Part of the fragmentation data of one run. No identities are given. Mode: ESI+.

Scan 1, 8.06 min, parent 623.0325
540.0058  999
623.0314  805
477.9920  430
558.0153  360
455.9893  228
393.9727  209
541.0045  170
413.9803  167
329.2385  164
331.9554  156
415.9662  145
475.9579  141
475.9808  132
352.9289  89
291.9438  86
373.9570  82
457.9831  76
351.9644  66
478.9573  64
289.9458  63
477.8959  61
557.9226  59
329.9509  59
333.9491  57
621.0923  57
288.9454  56
540.9426  56
269.9313  53

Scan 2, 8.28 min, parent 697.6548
360.3224  999
184.0726  920
361.3267  282
226.9511  59
560.2640  48
262.2519  42
360.2237  42
158.9640  40
695.1038  39
694.1038  36
514.4680  32
515.4703  31
696.1252  30
146.9781  28
358.3034  25
515.4222  24
286.9652  22
362.3418  21
638.4575  20

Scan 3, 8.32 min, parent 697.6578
184.0731  999
360.3217  347
200.9503  135
361.3192  102
226.9504  88
514.4660  77
158.9501  68
695.0738  60
514.4385  38
362.3251  32
226.9101  32
352.9139  30
516.4818  30
226.8468  28
694.1115  27
146.9798  26
307.2651  24
695.5056  24

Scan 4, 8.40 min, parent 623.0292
540.0048  999
623.0283  798
477.9937  462
475.9867  299
393.9720  276
558.0102  262
415.9738  199
455.9845  158
216.9240  129
226.9525  125
331.9530  116
541.0064  99
413.9758  95
287.9466  89
478.9895  88
206.9699  80
395.9581  76
291.9326  75
373.9743  71
204.9735  71
334.9181  71
457.9907  69
602.0298  68
185.9543  59
250.8920  59
539.8871  59
541.9604  59
351.9519  56

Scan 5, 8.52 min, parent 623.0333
623.0294  999
540.0048  901
477.9908  399
475.9962  292
558.0168  274
393.9683  238
413.9800  217
455.9876  198
477.9590  192
331.9535  170
226.9530  161
290.9297  159
393.9442  159
289.9458  151
541.0178  130
158.9639  120
478.9864  117
351.9643  100
333.9565  98
200.9541  97
415.9813  94
216.9288  92
287.9521  91
167.9977  88
540.9849  87
395.9595  77
415.9647  77
289.8986  75

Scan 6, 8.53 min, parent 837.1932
226.9528  999
837.1954  348
184.0718  340
158.9642  258
362.9268  197
200.9518  179
430.9136  166
776.5931  166
653.6099  112
498.9093  99
216.9231  89
368.8887  86
301.0491  85
164.9163  77
135.0052  76
652.4864  76
362.8561  75
356.0702  73
232.8994  64
488.8199  63
252.8752  60
560.2820  60
652.5961  60
190.9163  59
294.9553  58
218.9055  57
357.0680  57
428.8642  56

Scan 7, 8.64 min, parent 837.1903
226.9509  999
362.9250  427
837.1932  410
430.9164  293
200.9581  276
146.9836  184
652.6146  138
294.9418  130
200.9366  126
362.8574  126
158.9645  125
158.9406  115
498.8150  113
294.8687  110
777.5886  99
216.9150  89
653.6293  87
326.9001  81
184.0711  81
396.8838  80
310.9319  73
420.8345  73
342.8731  72
776.6033  71
498.9044  70
167.0592  68
211.0109  67
344.9889  67

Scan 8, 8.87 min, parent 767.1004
226.9522  999
767.0997  467
200.9553  304
158.9649  230
216.9238  123
232.9138  123
336.9257  107
362.9121  90
362.9406  82
184.0727  69
362.8509  67
310.8794  62
355.9185  61
733.7789  58
135.0122  57
200.8997  57
236.9863  57
146.9882  56
299.1207  55
547.2734  52
270.9771  50
394.8684  50
310.9255  49
446.8775  49
714.7816  47

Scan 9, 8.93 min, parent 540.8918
200.9549  999
226.8798  105
134.9957  78
201.9513  74
256.2650  72
336.9458  53
538.5262  50
284.2963  50
388.8564  50
311.2967  47
252.8924  45
502.2781  42

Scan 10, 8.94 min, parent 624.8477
622.0294  999
623.0366  188
540.0017  136
226.9530  99
621.9114  87
200.9505  68
455.9763  63
216.9277  59
158.9605  55
477.9981  41
415.9808  40
558.0236  39
331.9578  35
621.8696  34
218.9215  33
351.9675  29
393.9695  28
541.0132  28
557.9735  24
284.9039  24
475.9788  23
352.8231  23
413.9762  22
332.9422  22
216.9023  20
455.9315  20

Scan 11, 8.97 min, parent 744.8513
200.9539  999
336.9274  334
226.9546  322
135.0032  139
270.9864  111
404.9120  89
158.9606  88
268.9440  77
216.9194  72
472.8460  51
378.8904  51
172.0406  45
320.8601  42
414.7737  41
514.8801  41
560.4993  39
205.0545  38
316.8643  38
218.9655  38
268.8680  36
201.9483  36
337.9373  35
248.8635  34
299.0492  34

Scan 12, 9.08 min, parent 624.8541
622.0304  999
623.0359  242
216.9228  175
539.9971  163
226.9493  152
200.9508  89
218.9186  74
415.9727  73
477.9872  62
475.9933  61
158.9649  59
557.9839  58
455.9743  54
289.9504  50
539.9407  48
351.9395  45
125.9964  39
331.9569  36
393.9694  35
393.9397  35
329.9653  34
268.9339  32
352.8087  30
622.9601  30
336.9399  29
621.8209  28
559.0349  28
204.9699  28

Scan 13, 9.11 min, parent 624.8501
622.0280  999
623.0234  182
226.9524  144
540.0090  140
200.9561  137
216.9209  111
558.0148  106
455.9908  86
158.9672  74
477.9924  70
621.8974  62
218.9189  50
291.9443  45
393.9657  44
349.9674  43
475.9796  43
476.0095  41
413.9809  40
541.0150  33
540.9689  30
289.9395  29
226.9079  28
331.9572  28
341.3453  26
353.9612  25
269.9293  25
560.2607  25
413.9384  24

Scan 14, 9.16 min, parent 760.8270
226.9534  999
216.9204  510
158.9636  430
200.9557  419
420.8918  196
218.9205  191
227.9611  165
352.9019  146
362.9271  115
560.2566  96
354.8830  93
284.9033  92
336.9362  86
286.9106  79
286.9664  77
226.8987  72
430.9074  65
488.7732  65
190.9364  55
216.8702  54
174.9541  52
184.8931  52
294.9421  52

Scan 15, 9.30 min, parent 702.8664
226.9517  999
158.9648  264
362.9263  121
294.9445  81
200.9467  71
218.9207  53
227.9544  41
226.8803  35
216.9199  35
430.9064  29
365.1614  28
336.9176  27
514.8981  27
135.0024  26
234.8977  26
152.0264  25
437.1505  25
562.4262  25

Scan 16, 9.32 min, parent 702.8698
226.9517  999
158.9649  251
294.9381  101
362.9226  71
216.9197  49
362.8580  37
226.8652  35
430.9024  32
430.9365  31
135.0038  30
200.9493  30
172.0329  29
174.9490  25
227.9525  25
252.9187  23
518.7933  23
206.8806  22
158.9335  21
184.0577  21
285.9926  21

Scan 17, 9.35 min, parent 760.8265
226.9511  999
216.9245  358
158.9607  241
200.9525  139
218.9215  138
352.8947  129
362.9266  100
354.8902  75
217.9278  70
310.9263  61
420.8826  61
422.8904  61
294.9461  57
270.9862  57
488.7900  53
286.9436  52
354.9871  52
224.1317  49
190.9273  48
404.8993  48
336.9305  47
310.8940  46
244.9435  45
489.8409  42
206.8548  42
213.0149  41

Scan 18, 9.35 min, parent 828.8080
226.9529  999
216.9231  349
158.9631  160
420.8788  123
200.9527  120
352.8943  108
362.9156  106
488.8643  80
472.9179  64
294.9344  50
226.8997  49
218.9158  48
354.8957  48
490.8190  39
336.9235  39
434.8390  36
197.0743  34
284.9074  34
421.8628  34
439.9582  34
294.8132  33
226.8813  32
404.9130  32
176.0657  32
348.9908  31
825.0258  31
311.9854  30
270.9816  29

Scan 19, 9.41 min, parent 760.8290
226.9489  999
216.9230  584
158.9656  348
200.9523  318
352.8961  271
218.9213  227
354.8897  171
420.8893  128
294.9348  92
200.9237  87
311.0170  74
234.9061  71
147.9992  60
217.9473  56
353.8844  56
420.7279  56
282.0065  54
217.9280  52
568.1476  52
286.9641  51
336.9384  51
687.1936  49
219.9878  49
422.9473  49
213.1355  48
284.9137  47

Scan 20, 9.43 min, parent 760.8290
226.9516  999
216.9223  463
158.9631  194
218.9234  181
200.9569  130
352.9025  104
362.9348  83
420.8935  59
354.8941  55
227.9471  53
286.9628  52
336.9205  47
489.9172  46
294.9374  45
226.8957  41
284.9166  36
430.8988  36
696.2611  36
672.8028  35
284.8879  35
193.0324  35
478.8259  34
560.2553  34
362.8432  33
381.0033  33
672.8419  33
158.8604  32
556.7670  31

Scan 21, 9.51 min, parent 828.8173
226.9510  999
216.9219  303
352.9012  246
158.9672  225
362.9280  191
200.9464  185
420.8803  141
218.9154  98
378.9176  67
284.9103  65
162.0514  58
135.0042  49
420.8333  46
336.9269  46
354.8915  45
488.7859  40
498.9003  40
265.2776  40
265.9584  40
724.7984  37
825.1678  36
430.9248  35
598.8466  35
490.9279  35
401.8565  34
442.9488  34
556.8510  34
286.9787  34

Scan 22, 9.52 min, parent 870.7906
226.9519  999
200.9549  311
158.9677  289
362.9214  207
430.9127  140
394.8746  138
294.9388  105
336.9106  83
498.9055  83
135.0020  74
464.8572  71
326.8739  69
326.9074  64
216.9269  61
270.9937  56
218.9139  53
422.8909  48
572.4496  47
268.9429  47
640.8389  47
464.9022  45
532.8601  45
582.8097  43
174.9185  41
242.9229  41
472.8619  41
406.9340  40
530.8661  40

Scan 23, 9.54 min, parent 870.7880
226.9523  999
200.9534  532
158.9661  352
362.9232  240
326.8973  137
216.9324  135
362.8749  134
270.9767  128
430.9340  126
336.9284  115
294.9358  97
530.8412  89
227.9611  75
135.0036  70
378.9071  67
498.9181  63
378.9331  60
464.8049  51
632.6478  49
404.8995  49
190.9259  47
323.2025  47
396.8858  45
462.8534  45
498.8741  45
462.8875  44
461.0211  44
441.8817  43

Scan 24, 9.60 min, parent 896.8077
226.9503  999
216.9195  307
200.9561  284
218.9156  238
420.8659  180
362.9266  155
158.9663  146
430.9086  116
352.8899  104
336.9231  103
354.8969  100
422.8766  92
556.8651  87
378.9124  86
488.8911  85
284.9222  82
490.8601  74
270.9818  73
300.8824  66
420.7929  61
310.9345  59
624.8335  57
404.9176  56
421.9129  56
135.0083  54
219.9221  48
595.8162  47
422.0323  46

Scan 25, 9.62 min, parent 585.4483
585.4472  999
226.9534  246
200.9514  137
158.9686  105
244.9777  80
243.9459  73
248.8820  68
529.3961  68
252.8805  60
336.9151  60
184.8897  58
134.9947  52
257.1411  51
181.0162  50
202.8974  50

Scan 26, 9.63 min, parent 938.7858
226.9520  999
362.9255  253
200.9535  210
394.8854  178
430.9137  163
158.9668  156
336.9196  130
294.9384  112
270.9858  81
216.9245  80
404.9200  69
462.8708  61
328.8979  55
420.8785  53
599.8251  52
798.5073  51
300.9072  49
460.8581  46
566.8854  46
260.9492  44
422.8771  44
268.9479  42
144.0014  42
228.9592  41
353.9256  41
462.8415  41
135.0036  40
431.9305  40

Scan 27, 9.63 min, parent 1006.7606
226.9521  999
430.9083  360
200.9544  297
362.9249  248
394.8792  174
336.9231  157
462.8654  145
362.8869  135
227.9563  109
226.9092  102
326.8803  99
404.9061  98
566.9009  98
498.9071  96
378.9063  88
294.9183  88
243.9462  83
158.9541  78
294.9530  73
216.9053  68
270.9659  68
395.8553  64
531.8901  62
324.8856  61
594.8134  61
218.9260  60
465.1701  58
514.8947  56

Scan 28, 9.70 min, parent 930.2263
930.2211  999
226.9531  424
216.9285  99
158.9643  85
362.9251  82
420.8828  77
352.9079  67
394.8861  66
354.8900  64
284.9163  63
218.9150  59
336.9109  56
200.9395  55
200.9602  52
452.8387  47
422.8589  44
549.0598  41
227.9529  38
135.0117  34
352.8722  32
260.9373  31
798.5179  28
270.9786  27
378.8824  26
629.9655  26
430.8988  26
252.8720  25
437.8301  25

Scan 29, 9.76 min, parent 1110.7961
226.9492  999
362.9244  618
430.9132  581
294.9304  188
566.8969  177
498.8923  141
158.9590  124
702.8202  109
336.9239  96
634.8978  93
226.9114  91
216.9212  89
227.9493  81
566.8295  77
378.9003  72
270.9828  70
420.8911  68
598.8493  68
295.9425  67
448.9738  67
134.9998  66
284.9053  65
200.9537  65
430.8327  64
431.9162  62
434.9322  60
472.9128  60
770.8469  60

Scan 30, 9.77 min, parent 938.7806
226.9536  999
362.9242  323
158.9614  253
430.9178  214
200.9550  155
294.9363  146
462.8728  143
336.9185  136
216.9229  125
394.8801  102
270.9806  101
472.9206  97
227.9634  96
498.8702  93
326.8945  87
243.9452  71
362.8447  70
363.9379  66
566.8823  63
228.9518  62
542.2472  62
666.8232  58
132.0050  57
515.8826  56
405.9047  50
530.8363  50
482.0254  50
424.9434  49

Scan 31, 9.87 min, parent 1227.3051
1227.2882  999
1225.3041  858
226.9489  754
430.9130  338
362.9225  293
1225.2065  186
216.9233  178
158.9624  141
270.9733  141
1225.1019  130
200.9571  98
294.9320  97
824.5309  96
498.8945  95
559.4973  91
241.0863  79
624.8159  76
135.0017  73
686.4731  73
420.8986  68
650.8669  68
437.1706  65
685.4596  64
1225.0090  63
566.8891  62
682.8574  62
702.6571  62
573.1916  60

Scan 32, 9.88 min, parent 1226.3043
226.9501  999
1226.3149  947
362.9252  194
158.9640  179
692.8427  127
430.9058  124
216.9211  115
270.9801  109
294.9401  108
447.9091  105
634.8615  98
227.0244  96
559.5143  96
352.9010  91
404.8973  88
685.4360  87
556.8671  85
371.0891  78
200.9524  77
406.9585  77
488.8705  74
614.8463  72
472.9155  68
265.9572  64
566.8847  62
686.4454  62
336.9332  60
955.7667  59

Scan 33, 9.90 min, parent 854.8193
226.9526  999
158.9659  254
200.9473  240
378.9020  237
362.9309  218
446.9004  205
336.9284  202
216.9262  180
310.9259  178
430.9068  130
447.9111  116
174.9565  100
488.8730  91
311.9302  89
380.9504  87
218.9134  84
226.8986  84
243.9263  76
404.8855  73
227.0186  73
327.2177  73
294.9312  70
324.8792  70
227.9597  66
514.8611  65
462.8511  60
244.9836  59
498.9254  59

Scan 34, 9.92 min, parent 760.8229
226.9519  999
216.9207  482
352.8967  147
158.9605  144
362.9299  144
218.9195  142
200.9547  129
354.9563  78
102.1290  55
228.9512  52
135.0021  49
336.9305  48
430.9280  47
420.8646  46
270.9702  43
353.8766  39
216.8833  37
422.8693  36
101.0693  35
294.9461  34
329.1963  30
422.9329  30
559.7113  30
219.9238  29
354.8908  29
404.9015  29
223.8962  28
558.9492  28

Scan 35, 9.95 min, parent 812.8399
200.9518  999
270.9768  569
336.9247  470
226.9502  352
135.0040  247
404.9152  212
472.9068  160
158.9675  150
362.9310  105
362.9066  98
202.9612  93
540.8947  90
337.9319  89
226.8970  87
202.9872  84
268.9418  80
271.9779  79
294.9327  77
685.4214  73
338.9700  69
529.9044  68
406.9622  67
347.0057  66
184.0726  66
431.8596  62
338.9465  60
536.9004  60
610.9714  60

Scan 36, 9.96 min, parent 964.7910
226.9511  999
352.8887  277
158.9638  208
270.9729  191
216.9183  148
362.9334  146
420.8843  137
558.8524  123
354.8902  115
430.9204  115
294.9414  109
200.9478  97
420.8435  82
422.8848  72
421.8858  67
276.9212  58
488.8675  58
556.8591  58
226.8945  55
825.5056  54
566.8811  51
336.9281  46
484.9077  46
498.9142  45
826.4957  45
556.7511  45
216.8888  44
268.9619  43

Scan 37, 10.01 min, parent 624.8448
622.0244  999
226.9514  466
216.9269  308
158.9670  246
218.9217  192
200.9527  184
623.0438  157
477.9912  127
539.9766  118
622.9897  67
558.0111  63
621.8566  60
621.8220  56
227.9321  52
475.9917  52
200.9184  51
541.0152  47
413.9732  47
340.3616  43
289.9431  41
393.9758  41
457.9775  40
226.8961  38
393.9475  38
362.9206  37
622.7925  36
478.9920  36
493.0384  36

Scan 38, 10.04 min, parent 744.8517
200.9547  999
270.9778  310
336.9297  235
226.9529  212
135.0078  133
404.9165  126
216.9203  102
158.9645  101
472.9011  71
226.9081  70
310.9262  55
134.0223  50
135.9955  40
430.9862  39
243.9502  37
200.8840  36
448.9496  35
265.9683  34
327.2509  34
515.9761  34

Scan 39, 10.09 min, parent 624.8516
622.0253  999
226.9506  394
216.9244  282
158.9615  237
539.9938  188
200.9539  157
623.0286  148
477.9973  116
218.9053  73
134.9963  54
558.0073  52
311.2776  52
393.9581  52
286.9911  46
288.9400  46
557.9438  45
475.9951  43
559.0073  42
622.8946  39
622.9574  39
413.9749  37
340.3529  36
621.8906  35
290.9300  32
371.9507  30
394.9779  30
415.9747  30
216.9724  30

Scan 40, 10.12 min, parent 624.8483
622.0207  999
226.9526  723
216.9212  450
158.9654  283
623.0261  270
540.0053  204
218.9153  173
477.9987  170
621.9116  122
200.9518  106
393.9742  93
622.9736  86
340.3589  83
352.8933  76
176.0693  75
227.9488  73
455.9751  64
349.9336  55
340.2336  54
217.9141  53
311.9402  52
336.9301  49
172.0508  48
338.3436  47
331.9648  46
558.0013  46
395.9667  44
415.9676  44

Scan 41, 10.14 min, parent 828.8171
226.9534  999
216.9251  310
158.9649  219
420.8865  166
362.9230  161
200.9543  160
352.8937  150
294.9356  107
135.0050  89
218.9179  86
243.9332  70
336.9370  68
284.9135  64
354.8918  63
430.9000  57
228.9592  54
422.8695  47
498.9118  47
217.0792  45
422.0257  43
218.8905  41
472.8964  41
353.8920  39
298.0161  37
286.8866  37
488.8683  36
498.8894  34
352.8607  34

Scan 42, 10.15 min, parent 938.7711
226.9529  999
362.9236  463
200.9572  269
430.9084  225
336.9335  200
158.9711  194
270.9738  177
294.9405  158
394.8755  110
378.9327  104
352.8903  100
431.9191  99
460.8640  97
278.1876  95
326.8860  95
598.8701  81
530.7733  80
498.9322  78
404.9182  73
392.9339  71
483.1982  69
322.9897  68
430.8511  67
462.8627  67
540.8728  66
227.9638  64
363.9323  64
464.8473  63

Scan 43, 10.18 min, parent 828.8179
226.9511  999
216.9232  416
362.9261  125
218.9177  116
294.9429  106
200.9522  96
352.8932  92
420.8804  90
270.9793  67
422.8568  58
421.9073  55
430.9088  55
135.0027  48
353.9050  43
287.9780  39
227.9616  39
158.9577  38
422.8876  37
352.8565  37
286.1728  33
284.9113  32
282.9377  30
498.9071  30
690.6072  30
299.0249  29
556.8599  29
613.0687  28
673.3957  28

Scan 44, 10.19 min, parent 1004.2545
226.9518  999
362.9239  298
430.9083  285
294.9388  266
158.9686  160
336.9274  134
404.9017  119
566.8932  116
216.9257  110
200.9470  89
227.9480  79
135.0036  75
270.9777  74
396.9257  63
472.8994  58
243.9463  56
460.9091  52
530.9113  51
464.9066  50
498.8952  50
760.8917  49
557.2052  47
634.8608  47
458.9392  46
462.8793  45

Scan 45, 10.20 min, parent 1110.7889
226.9488  999
362.9261  758
430.9113  709
566.8973  367
498.9072  267
702.8629  267
634.8701  248
294.9381  202
158.9657  163
566.8297  149
431.9182  138
431.8834  111
838.8351  99
216.9232  83
770.8195  83
200.9496  77
598.8367  77
270.9789  74
974.8096  71
226.8876  71
1110.8022  68
634.7883  65
906.8260  64
608.8775  62
336.9243  60
499.9189  60
363.9375  59
812.8415  57

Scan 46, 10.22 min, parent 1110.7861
226.9508  999
430.9061  783
362.9220  506
566.8870  219
498.9065  208
702.8665  206
566.8587  190
498.8741  167
227.9585  155
158.9643  139
294.9349  93
540.8933  76
634.8528  76
430.7975  74
362.8736  70
770.8564  63
422.9609  59
768.9380  55
702.7845  53
635.8746  50
736.7867  50
548.1700  49
995.6585  49
132.0030  48
397.0540  48
401.9302  48
268.9738  47
422.8695  47

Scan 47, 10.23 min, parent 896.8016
226.9507  999
216.9249  356
420.8784  282
352.8908  216
362.9243  216
158.9667  200
430.9197  161
472.8947  152
354.8896  142
200.9454  122
218.9167  121
404.9167  119
294.9474  117
270.9736  109
422.8746  79
294.9246  77
420.8163  71
421.8886  69
284.9108  67
832.6435  60
430.8263  59
228.9505  58
488.8599  58
107.9690  57
514.8754  55
624.8174  54
227.9594  51
336.9113  51

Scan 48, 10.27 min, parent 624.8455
622.0252  999
226.9528  521
216.9236  477
540.0068  316
158.9678  315
218.9174  173
226.9267  173
623.0355  136
135.0050  122
200.9440  104
557.9941  97
477.9938  73
329.9541  71
148.9879  65
331.9533  61
333.9477  60
622.9672  58
393.9738  58
352.9399  57
621.8845  55
352.9063  52
539.9084  47
413.9677  46
336.9154  42
289.9410  40
214.0526  39
215.0711  39
391.9450  39

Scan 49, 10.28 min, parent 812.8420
200.9515  999
336.9256  493
226.9504  407
270.9803  310
158.9638  161
362.9207  156
135.0011  144
216.9211  111
472.9061  106
404.9110  98
264.2768  88
430.9037  84
406.9482  82
378.8942  64
362.8926  56
542.9131  55
244.9927  54
406.9158  52
420.8839  46
478.2094  46
294.9355  45
380.9554  45
299.1303  44
369.8674  44
490.2645  44
532.9652  44
164.9300  42

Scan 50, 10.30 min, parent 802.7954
226.9527  999
362.9265  178
200.9512  154
336.9281  116
430.9241  90
158.9643  89
270.9853  86
294.9493  64
310.9241  55
260.9551  51
394.8821  45
256.9626  43
530.8447  40
396.9089  38
258.9061  36
498.8604  36
135.0018  35
294.9080  35
420.8841  35
107.9670  33
268.9511  33
324.8854  33
176.9552  33
164.0553  32
341.2193  31
329.0301  30
396.0403  30
421.9118  30

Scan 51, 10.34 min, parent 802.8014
226.9523  999
158.9654  214
200.9532  174
430.8889  136
362.9298  126
270.9761  121
430.9243  100
336.9296  71
394.8719  58
158.9393  56
384.9568  50
294.9488  41
329.2459  39
565.4589  39
226.8859  38
227.9548  38
310.9378  37
300.9332  36
498.9201  34
244.9229  33
464.2131  33
132.9798  32
255.9364  32
311.9301  32
325.9411  32
383.1941  32
464.9820  32
566.9117  32

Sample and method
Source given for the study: animalia
Acquired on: maXis
Preparation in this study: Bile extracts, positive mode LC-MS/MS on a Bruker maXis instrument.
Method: positive mode LC-MS/MS, maXis
Material: bile
Title: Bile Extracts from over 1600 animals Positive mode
